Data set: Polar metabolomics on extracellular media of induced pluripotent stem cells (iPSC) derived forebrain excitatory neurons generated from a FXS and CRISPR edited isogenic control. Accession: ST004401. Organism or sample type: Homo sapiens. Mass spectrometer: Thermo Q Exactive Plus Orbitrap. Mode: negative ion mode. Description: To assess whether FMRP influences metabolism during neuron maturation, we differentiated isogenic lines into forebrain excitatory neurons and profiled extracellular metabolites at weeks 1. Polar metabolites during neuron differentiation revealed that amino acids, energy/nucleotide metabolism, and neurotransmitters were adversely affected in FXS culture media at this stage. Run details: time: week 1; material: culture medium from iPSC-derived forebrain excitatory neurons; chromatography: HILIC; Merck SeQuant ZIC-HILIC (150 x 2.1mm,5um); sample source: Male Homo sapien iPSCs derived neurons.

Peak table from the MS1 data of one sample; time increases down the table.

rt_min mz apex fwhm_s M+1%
12.32 76.003 3.3e4 9 -
12.32 94.040 3.3e4 22 -
12.32 141.020 3.1e4 6 -
12.32 122.071 3.0e4 12 -
12.32 259.095 2.8e4 4 -
12.37 172.938 3.3e4 16 -
12.40 74.992 1.7e5 81 -
12.40 122.966 5.1e4 115 -
12.42 76.990 3.4e4 79 -
12.42 125.899 3.2e4 12 -
12.42 249.089 3.1e4 12 -
12.47 206.046 2.9e4 41 -
12.49 87.044 2.4e5 54 -
12.49 164.890 3.1e4 17 -
12.49 110.071 3.0e4 32 -
12.52 111.019 2.3e5 106 -
12.52 94.003 1.2e5 6 -
12.52 117.020 9.1e4 9 -
12.52 160.062 9.1e4 7 -
12.52 199.062 8.0e4 46 -
12.52 134.071 6.9e4 38 -
12.52 165.077 5.2e4 55 -
12.52 135.019 5.1e4 26 -
12.52 219.088 4.8e4 17 -
12.52 177.041 4.7e4 46 -
12.52 104.024 4.6e4 16 -
12.52 79.029 4.5e4 10 -
12.52 84.019 4.4e4 6 -
12.52 188.093 4.3e4 33 -
12.52 218.068 4.1e4 9 -
12.52 108.032 4.1e4 6 -
12.52 189.041 4.0e4 23 -
12.52 212.057 3.8e4 16 -
12.52 118.003 3.7e4 14 -
12.52 180.077 3.7e4 17 -
12.52 211.097 3.5e4 110 -
12.52 126.019 3.5e4 13 -
12.52 153.030 3.2e4 14 -
12.52 126.030 3.1e4 25 -
12.52 197.082 3.1e4 9 -
12.54 203.088 1.1e5 27 -
12.54 139.006 3.4e4 46 -
12.57 200.173 4.1e4 39 -
12.57 76.990 3.4e4 27 -
12.57 72.008 3.1e4 59 -
12.59 74.023 1.7e5 74 -
12.59 263.125 9.1e4 17 12
12.59 291.055 5.4e4 19 -
12.59 117.055 3.2e4 22 -
12.59 103.002 3.0e4 19 -
12.59 145.103 2.9e4 6 -
12.59 314.190 4.3e4 22 -
12.61 146.965 1.5e5 43 -
12.61 123.901 1.2e5 107 -
12.61 117.020 7.4e4 20 -
12.61 152.001 6.8e4 181 -
12.61 182.046 5.1e4 13 -
12.61 172.051 5.0e4 70 -
12.61 146.094 4.3e4 17 -
12.61 151.039 4.1e4 116 -
12.61 160.070 3.0e4 12 -
12.64 230.076 1.6e5 21 8
12.64 185.090 1.6e5 19 -
12.64 151.117 9.3e4 16 -
12.64 219.066 9.2e4 26 -
12.64 238.128 5.0e4 29 -
12.64 185.046 4.5e4 22 -
12.64 395.251 4.1e4 13 14
12.64 294.179 3.9e4 62 -
12.64 331.184 3.6e4 16 -
12.64 143.035 3.6e4 14 -
12.64 93.044 3.4e4 16 -
12.64 141.066 3.3e4 25 -
12.64 387.154 3.3e4 16 -
12.66 319.064 1.0e5 13 -
12.66 243.081 7.8e4 23 -
12.66 265.057 6.5e4 19 -
12.66 259.059 5.1e4 26 -
12.66 160.892 4.4e4 35 -
12.66 236.105 3.7e4 62 -
12.66 191.019 3.0e4 25 -
12.66 185.118 2.9e4 35 -
12.69 170.996 1.3e5 78 -
12.69 100.932 5.7e4 17 -
12.69 115.920 4.7e4 25 -
12.69 163.039 3.0e4 38 -
12.69 236.125 2.8e4 32 -
12.71 221.154 7.3e4 66 -
12.71 167.107 4.2e4 40 -
12.71 207.139 3.1e4 27 -
12.73 79.029 4.8e4 10 -
12.73 84.019 4.1e4 6 -
12.73 283.074 3.8e4 25 -
12.73 140.977 3.2e4 19 -
12.73 94.040 3.2e4 14 -
12.73 201.089 3.0e4 10 -
12.73 115.029 3.0e4 13 -
12.73 164.895 2.9e4 48 -
12.73 95.060 2.9e4 13 -
12.76 125.899 4.7e4 17 -
